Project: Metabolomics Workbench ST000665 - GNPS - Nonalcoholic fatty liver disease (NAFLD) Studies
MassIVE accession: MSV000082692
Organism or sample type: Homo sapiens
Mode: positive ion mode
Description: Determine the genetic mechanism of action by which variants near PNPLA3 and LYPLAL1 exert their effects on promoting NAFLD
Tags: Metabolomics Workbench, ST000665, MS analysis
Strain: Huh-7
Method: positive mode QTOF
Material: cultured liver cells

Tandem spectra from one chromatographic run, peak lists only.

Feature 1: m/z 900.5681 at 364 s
184.074   13; 706.536   100; 900.560   27

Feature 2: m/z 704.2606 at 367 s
124.999   2; 184.073   100; 185.076   13; 563.493   2; 686.566   2

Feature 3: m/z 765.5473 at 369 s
184.073   4; 337.273   3; 338.278   2; 339.289   3; 340.293   2; 623.501   9; 624.506   100; 707.542   18

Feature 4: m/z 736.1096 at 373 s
125.000   5; 184.073   100; 185.076   41; 186.078   34; 187.081   6; 732.550   8; 733.211   4; 733.556   2

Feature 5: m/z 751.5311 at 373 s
86.097   1; 184.075   2; 417.242   1; 419.262   1; 450.298   1; 476.243   1; 476.314   16; 477.310   1; 478.328   11; 496.295   1; 549.488   7; 566.526   1; 610.493   1; 611.500   1; 623.410   5; 624.416   2; 638.255   1; 692.503   2; 709.415   1; 711.434   4; 732.555   5; 733.563   2; 749.095   1; 751.528   100

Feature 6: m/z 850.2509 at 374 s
147.063   1; 184.074   2; 207.029   1; 221.085   2; 223.061   3; 266.999   5; 281.051   12; 297.079   3; 341.018   12; 355.071   52; 359.041   1; 371.102   35; 389.110   1; 389.123   1; 415.041   3; 429.086   18; 445.119   23; 463.125   2; 503.103   5; 503.124   2; 519.140   6; 577.128   2; 616.535   3; 651.535   2; 732.547   1; 799.163   2; 815.211   16; 850.248   100

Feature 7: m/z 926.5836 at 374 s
184.074   12; 732.552   100; 926.581   20

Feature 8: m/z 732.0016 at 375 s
86.097   5; 125.000   11; 166.063   2; 184.073   100; 184.850   4; 184.962   9; 185.069   3; 185.168   4; 476.313   3; 478.328   2; 496.340   6; 549.487   3; 730.206   13

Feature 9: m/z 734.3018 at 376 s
86.097   3; 125.000   7; 184.073   100; 185.076   46; 186.077   20; 732.204   7

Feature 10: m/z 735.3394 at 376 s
124.999   3; 184.073   100; 185.076   43; 186.077   30; 187.080   4; 720.554   5; 732.557   5; 733.188   2

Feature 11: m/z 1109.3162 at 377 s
184.072   10; 571.474   3; 695.460   5; 717.582   2; 720.553   15; 732.549   100; 733.557   12; 754.535   72; 755.538   8; 1109.309   18

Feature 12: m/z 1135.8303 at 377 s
184.073   14; 720.557   3; 721.555   4; 722.548   3; 732.551   100; 733.555   48; 734.556   9; 754.533   18; 755.537   13; 756.530   3; 756.551   5; 758.572   32; 759.564   10; 780.553   17; 781.557   7; 782.575   17; 783.584   5; 784.570   3; 804.547   3; 805.562   3; 806.568   47; 807.577   21; 1135.840   25

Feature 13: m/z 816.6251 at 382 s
184.073   17; 630.552   2; 631.555   9; 675.527   3; 758.569   100; 782.569   3

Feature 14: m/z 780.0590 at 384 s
184.073   71; 185.076   8; 575.500   4; 597.482   13; 638.523   5; 721.479   19; 732.551   13; 733.556   21; 734.557   8; 758.566   83; 759.570   100; 760.572   47

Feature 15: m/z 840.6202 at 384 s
184.073   15; 600.506   2; 655.565   20; 699.533   6; 741.528   2; 782.569   100

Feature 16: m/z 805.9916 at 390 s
184.073   75; 185.077   5; 622.488   3; 623.497   7; 650.516   4; 746.478   3; 746.571   5; 747.496   6; 747.571   100; 758.572   7; 784.585   29; 785.585   36; 786.592   11

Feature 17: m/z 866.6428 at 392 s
184.074   12; 625.522   2; 626.522   9; 767.540   10; 808.584   100; 866.634   19

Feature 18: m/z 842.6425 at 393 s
184.072   13; 784.583   100; 842.634   17

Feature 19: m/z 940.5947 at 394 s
184.072   12; 746.568   100; 940.595   24

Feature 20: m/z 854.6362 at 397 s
184.073   16; 626.523   9; 767.542   9; 796.586   100; 854.636   32

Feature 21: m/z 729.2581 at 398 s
184.073   11; 313.274   5; 314.278   4; 587.505   11; 588.502   100

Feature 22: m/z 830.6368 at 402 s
184.072   17; 645.579   3; 647.496   6; 771.496   6; 772.583   100

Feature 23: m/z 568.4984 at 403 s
269.210   3; 271.229   11; 283.226   28; 295.230   6; 297.242   36; 299.256   6; 311.260   25; 313.273   11; 325.274   23; 337.276   10; 339.295   4; 533.457   100; 550.551   4; 551.470   9; 568.494   49

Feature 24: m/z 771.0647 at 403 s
146.979   5; 184.074   100; 185.077   5; 478.326   5; 528.345   4; 551.516   5; 573.480   9; 574.494   9; 602.523   5; 623.509   12; 624.504   13; 627.548   7; 628.534   9; 629.541   39; 630.539   8; 697.482   12; 698.480   7; 734.568   62; 735.575   52; 736.579   4; 747.493   5; 748.501   8; 756.552   88; 757.555   66; 758.564   5; 760.580   9; 761.600   5; 771.068   17

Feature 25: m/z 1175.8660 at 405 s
184.073   14; 734.564   8; 735.574   4; 746.568   3; 747.592   3; 748.491   2; 760.543   3; 760.591   65; 761.570   6; 761.598   22; 772.584   29; 773.583   12; 782.568   33; 783.541   3; 783.572   14; 784.582   100; 785.589   41; 796.578   3; 797.596   3; 798.589   8; 806.565   50; 806.604   7; 807.572   34; 808.565   2; 810.623   3; 811.600   7; 832.600   2; 1175.866   36

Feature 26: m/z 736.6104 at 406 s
125.000   3; 184.073   100; 185.076   37; 186.078   16; 734.215   5

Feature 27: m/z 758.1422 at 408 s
124.999   2; 184.073   100; 185.076   2; 734.573   2; 756.546   3

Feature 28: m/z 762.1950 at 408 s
86.097   3; 125.000   7; 184.073   100; 185.076   34; 186.077   8; 759.143   3; 760.144   3

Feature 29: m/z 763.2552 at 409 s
86.097   2; 124.999   4; 184.073   100; 185.076   37; 186.078   22; 748.588   3; 760.583   2; 761.149   3

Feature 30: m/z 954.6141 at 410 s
184.073   10; 760.583   100; 954.610   24

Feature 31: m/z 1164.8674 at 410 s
184.073   13; 723.494   3; 748.585   2; 760.583   100; 761.582   33; 762.586   6; 773.572   2; 774.617   3; 782.566   33; 783.568   18; 784.571   21; 785.585   10; 786.602   17; 787.605   13; 806.563   3; 807.588   3; 808.579   16; 808.636   2; 809.579   7; 809.610   3; 810.595   22; 811.612   4; 1164.868   18

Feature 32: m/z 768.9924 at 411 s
184.073   18; 627.533   25; 628.537   4; 760.584   100

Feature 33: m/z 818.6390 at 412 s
184.073   16; 391.319   2; 677.549   35; 760.583   100

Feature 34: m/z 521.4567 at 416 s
95.086   2; 211.204   3; 236.239   2; 237.233   4; 252.267   7; 253.271   7; 256.263   3; 264.269   88; 265.271   100; 282.278   10; 283.285   14; 491.500   6; 503.503   18; 521.455   69

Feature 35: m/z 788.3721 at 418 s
86.097   2; 125.000   5; 184.073   100; 185.076   41; 186.078   16; 786.077   9

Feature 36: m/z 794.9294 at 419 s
184.073   14; 651.531   6; 652.535   7; 653.543   100; 654.550   3; 760.584   6; 761.588   6; 786.600   62; 787.601   2

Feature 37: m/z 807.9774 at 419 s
184.072   75; 185.076   7; 603.521   2; 625.516   15; 652.539   4; 666.556   11; 749.510   15; 749.588   21; 760.577   2; 761.576   5; 786.594   100; 787.602   94; 788.605   23

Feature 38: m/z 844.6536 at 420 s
184.073   13; 703.565   2; 786.598   100; 844.648   15

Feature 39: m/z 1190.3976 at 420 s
184.072   17; 748.572   3; 749.589   8; 760.597   8; 761.600   3; 762.582   3; 774.579   8; 774.610   15; 775.618   8; 782.551   4; 783.573   12; 784.574   11; 786.598   100; 787.601   34; 788.606   6; 808.552   10; 808.580   29; 808.615   3; 808.640   3; 809.618   3; 810.565   3; 810.596   21; 811.597   9; 833.610   3

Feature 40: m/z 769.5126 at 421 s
203.180   2; 330.280   2; 331.283   2; 341.305   15; 342.309   14; 626.527   3; 627.532   33; 628.534   100; 629.589   3; 629.966   3; 630.180   6; 630.375   3; 630.562   3; 767.085   2

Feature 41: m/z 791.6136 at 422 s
120.967   3; 164.008   7; 184.074   17; 185.076   6; 186.079   8; 187.081   3; 341.304   3; 605.546   3; 606.554   9; 628.537   11; 649.513   8; 650.516   94; 668.533   5; 733.560   10; 747.500   4; 748.499   54; 786.601   19; 791.612   100

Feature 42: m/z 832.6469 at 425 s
184.073   17; 649.519   10; 691.567   9; 773.511   9; 774.603   100

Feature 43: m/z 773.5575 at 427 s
184.073   77; 185.077   11; 237.083   9; 604.540   15; 628.547   2; 629.544   4; 630.552   24; 631.551   19; 632.555   100; 760.574   4; 761.586   4; 769.563   3; 771.092   3

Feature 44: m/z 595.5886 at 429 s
59.063   38; 264.266   1; 281.294   2; 282.279   4; 285.240   1; 286.243   1; 299.306   2; 325.274   3; 326.277   4; 339.291   2; 340.293   4; 537.534   15; 560.473   6; 578.485   1; 593.677   2; 595.585   100

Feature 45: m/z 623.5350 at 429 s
59.063   82; 298.263   9; 537.542   12; 606.541   4; 623.544   100

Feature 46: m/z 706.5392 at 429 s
117.072   1; 119.084   1; 129.057   1; 131.086   1; 135.116   1; 145.099   1; 159.116   1; 161.133   1; 175.148   1; 184.073   17; 185.128   1; 199.147   1; 203.177   1; 243.207   1; 269.226   2; 287.236   2; 293.222   2; 309.235   1; 311.239   2; 361.275   16; 363.289   1; 385.272   16; 387.285   1; 565.517   23; 591.545   1; 671.499   4; 689.510   6; 706.539   100

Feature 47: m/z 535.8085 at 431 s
252.268   10; 253.271   9; 264.268   91; 265.272   100; 270.280   2; 271.282   2; 282.279   13; 283.282   12; 505.518   5; 517.514   26

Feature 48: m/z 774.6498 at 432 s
86.097   3; 125.000   7; 184.073   100; 510.356   2; 577.516   4; 772.117   12

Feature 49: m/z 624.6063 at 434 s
281.296   13; 282.279   21; 299.304   13; 537.535   100; 624.603   26

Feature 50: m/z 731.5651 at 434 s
116.967   7; 184.072   11; 195.036   92; 537.535   8; 731.563   100

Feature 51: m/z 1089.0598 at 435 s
264.268   2; 281.296   3; 282.280   4; 299.307   3; 534.524   28; 537.535   100; 552.534   10; 1089.061   33
